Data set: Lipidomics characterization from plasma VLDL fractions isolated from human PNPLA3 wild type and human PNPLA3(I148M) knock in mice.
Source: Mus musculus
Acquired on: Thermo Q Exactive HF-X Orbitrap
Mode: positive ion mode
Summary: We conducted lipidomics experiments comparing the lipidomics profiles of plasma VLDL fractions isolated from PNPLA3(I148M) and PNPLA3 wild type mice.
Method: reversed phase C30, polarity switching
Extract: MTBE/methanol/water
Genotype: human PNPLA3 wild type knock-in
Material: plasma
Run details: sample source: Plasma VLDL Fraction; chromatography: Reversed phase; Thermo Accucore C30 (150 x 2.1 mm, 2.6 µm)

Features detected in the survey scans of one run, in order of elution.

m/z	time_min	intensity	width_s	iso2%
355.9341	0.91	3.8e5	49	-
313.9961	1.00	3.8e5	5	-
399.3083	1.00	3.0e5	7	-
258.1489	1.00	2.6e5	6	-
272.9696	1.00	2.1e5	5	-
260.1281	1.00	1.9e5	13	-
429.3186	1.00	1.8e5	7	-
241.2031	1.00	1.8e5	8	-
432.6934	1.00	1.5e5	4	-
349.1833	1.00	1.5e5	5	-
430.6966	1.00	1.5e5	4	-
314.7792	1.00	1.3e5	4	-
256.1754	1.01	6.2e5	13	-
305.1569	1.01	4.9e5	5	-
226.9514	1.01	4.5e5	7	-
355.2817	1.01	4.4e5	12	-
371.2767	1.01	4.0e5	11	-
208.1544	1.01	3.7e5	7	-
300.2016	1.01	3.7e5	16	-
443.3343	1.01	3.3e5	6	-
230.1177	1.01	3.2e5	13	-
274.1435	1.01	2.9e5	6	-
350.1749	1.01	2.8e5	8	-
245.0996	1.01	2.8e5	6	-
380.1854	1.01	2.7e5	4	-
341.2660	1.01	2.6e5	14	-
388.2541	1.01	2.6e5	9	-
385.2923	1.01	2.2e5	5	-
415.3031	1.01	2.0e5	7	-
288.1592	1.01	1.9e5	5	-
487.3606	1.01	1.8e5	13	-
457.3500	1.01	1.7e5	6	-
275.1100	1.01	1.7e5	6	-
369.2974	1.01	1.4e5	12	-
241.0835	1.01	1.4e5	6	-
410.1961	1.01	1.3e5	4	-
201.0733	1.03	2.0e5	11	-
457.2771	1.03	1.8e5	12	-
244.0345	1.03	1.4e5	6	-
212.1492	1.04	6.2e5	14	-
215.0792	1.04	1.4e5	15	-
231.1201	1.06	4.8e5	12	-
255.1064	1.06	4.3e5	10	-
215.0890	1.06	1.8e5	7	-
259.1152	1.06	1.7e5	9	-
289.1622	1.06	1.3e5	18	-
213.1096	1.07	4.2e5	13	-
275.1463	1.07	4.0e5	9	-
209.1011	1.07	2.9e5	10	-
245.1356	1.07	2.5e5	12	-
201.1097	1.07	2.5e5	10	-
257.0995	1.07	2.4e5	10	-
296.1704	1.07	2.4e5	11	-
240.1806	1.07	2.1e5	19	-
316.1746	1.07	1.8e5	5	-
229.1047	1.07	1.7e5	14	-
279.1204	1.07	1.3e5	9	-
209.2013	1.09	4.5e5	9	-
259.1516	1.09	2.1e5	12	-
425.2872	1.09	1.9e5	18	-
305.1360	1.09	1.8e5	11	-
347.2303	1.09	1.7e5	7	-
325.2486	1.09	1.6e5	9	-
321.1307	1.09	1.6e5	10	-
243.1203	1.10	4.8e5	10	-
271.1151	1.10	1.9e5	12	-
267.1201	1.10	1.6e5	12	-
241.1045	1.10	1.3e5	11	-
323.1464	1.12	2.7e5	12	-
300.1802	1.12	2.1e5	11	-
284.1489	1.12	1.8e5	8	-
255.1204	1.12	1.7e5	10	-
287.1465	1.12	1.4e5	15	-
293.1358	1.12	1.4e5	10	-
285.1308	1.13	3.7e5	13	-
283.1529	1.13	2.8e5	12	-
351.1779	1.13	2.4e5	12	-
250.1653	1.13	1.3e5	12	-
331.2087	1.15	4.3e5	9	-
325.1620	1.15	2.7e5	12	-
313.1619	1.15	2.7e5	10	-
329.1569	1.15	2.4e5	10	-
295.1511	1.15	2.1e5	11	-
301.1621	1.15	2.0e5	11	-
336.1592	1.15	1.9e5	20	-
407.2042	1.15	1.7e5	12	-
291.1567	1.15	1.6e5	10	-
210.1699	1.15	1.6e5	12	-
354.2215	1.15	1.5e5	5	-
366.1698	1.15	1.5e5	16	-
350.2665	1.15	1.3e5	14	-
267.1579	1.16	3.8e5	12	-
265.1418	1.16	3.1e5	11	-
329.1933	1.16	2.6e5	12	-
222.1467	1.16	2.1e5	12	-
332.2363	1.16	1.9e5	7	-
259.0940	1.16	1.8e5	19	-
367.1728	1.16	1.8e5	12	-
369.1885	1.16	1.5e5	12	-
349.1624	1.16	1.4e5	12	-
